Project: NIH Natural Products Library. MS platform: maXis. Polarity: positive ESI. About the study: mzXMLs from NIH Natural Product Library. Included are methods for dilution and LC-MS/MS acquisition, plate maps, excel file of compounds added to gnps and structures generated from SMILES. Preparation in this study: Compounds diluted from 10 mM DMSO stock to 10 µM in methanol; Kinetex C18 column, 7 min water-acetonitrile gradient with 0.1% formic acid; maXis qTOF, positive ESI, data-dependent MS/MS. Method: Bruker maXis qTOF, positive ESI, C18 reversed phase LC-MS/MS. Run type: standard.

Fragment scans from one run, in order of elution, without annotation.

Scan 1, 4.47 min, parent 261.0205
133.058  29%
144.991  8%
145.149  16%
161.060  94%
161.106  23%
162.061  35%
166.085  29%
172.875  29%
174.068  40%
175.074  55%
176.083  100%
195.959  47%
204.079  26%
205.085  19%
212.942  6%
242.188  30%

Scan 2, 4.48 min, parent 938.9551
116.073  9%
128.070  8%
144.065  10%
268.161  12%
269.048  12%
279.061  8%
299.095  14%
300.090  15%
310.072  10%
351.276  13%
366.119  9%
375.971  9%
406.135  9%
429.136  8%
435.924  8%
441.954  12%
470.142  100%
471.146  41%
472.150  31%
609.742  11%
764.478  9%
798.184  9%

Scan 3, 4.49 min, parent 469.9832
116.070  15%
137.024  9%
137.059  8%
144.065  29%
148.052  30%
163.039  14%
241.049  7%
251.070  12%
267.064  16%
269.044  67%
270.047  16%
279.064  17%
282.055  7%
284.066  74%
285.071  9%
299.091  100%
300.093  25%
310.084  9%
311.088  22%
325.110  8%
357.096  11%
440.094  10%

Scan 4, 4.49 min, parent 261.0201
105.074  39%
114.922  12%
115.029  9%
124.009  23%
133.070  46%
141.068  29%
147.037  41%
159.081  44%
161.058  100%
168.151  37%
175.073  59%
176.081  83%
201.905  26%
204.083  42%
205.082  22%
217.086  36%

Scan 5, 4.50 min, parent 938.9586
144.063  6%
299.090  17%
470.143  100%
471.148  36%
472.150  10%
473.159  5%

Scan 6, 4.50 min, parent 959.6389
129.073  4%
232.806  8%
248.733  5%
260.152  6%
261.106  5%
266.170  4%
284.093  6%
299.104  4%
313.048  4%
339.085  4%
346.917  5%
470.143  16%
471.150  4%
492.016  5%
492.123  100%
493.128  23%
508.120  5%
509.107  4%
512.357  4%
514.079  4%
526.105  14%
528.077  4%

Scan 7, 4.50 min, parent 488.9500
137.019  28%
138.028  30%
144.066  54%
147.054  43%
148.053  44%
158.083  29%
234.214  28%
236.162  27%
269.044  42%
282.051  37%
284.062  38%
287.036  31%
295.795  27%
299.093  100%
300.084  41%
327.026  28%
344.023  39%
359.033  67%
377.051  47%
424.305  33%
470.134  51%
471.141  44%

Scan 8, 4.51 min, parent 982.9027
282.094  11%
328.017  15%
344.058  12%
380.042  12%
415.508  16%
424.075  19%
432.006  11%
470.149  20%
492.123  17%
493.124  14%
495.133  10%
514.109  100%
514.224  11%
515.102  26%
515.204  11%
532.430  10%
542.081  11%
545.776  13%
594.072  10%
678.038  11%
800.130  11%
810.040  11%

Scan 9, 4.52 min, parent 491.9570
180.981  44%
241.068  47%
260.134  84%
262.143  47%
284.079  48%
296.076  43%
299.093  100%
300.104  42%
321.090  43%
328.284  42%
338.047  45%
341.038  73%
342.023  44%
359.034  47%
364.026  46%
376.052  59%
377.049  62%
379.073  50%
395.075  42%
455.127  42%
464.091  44%
470.135  59%

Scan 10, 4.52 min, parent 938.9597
144.065  5%
299.092  17%
300.090  5%
470.143  100%
471.146  28%
472.150  5%

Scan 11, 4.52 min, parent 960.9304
321.061  4%
470.144  17%
471.154  5%
492.126  100%
493.130  24%
494.129  5%
508.086  9%
526.093  10%

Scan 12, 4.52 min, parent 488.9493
124.003  40%
148.053  48%
267.068  67%
284.065  100%
296.069  80%
299.091  93%
300.100  54%
321.065  42%
323.025  61%
341.028  43%
357.085  40%
359.064  40%
360.039  43%
377.046  52%
408.089  49%
419.070  39%
442.992  40%
444.115  45%
455.115  48%
456.131  59%
470.140  64%
472.142  53%
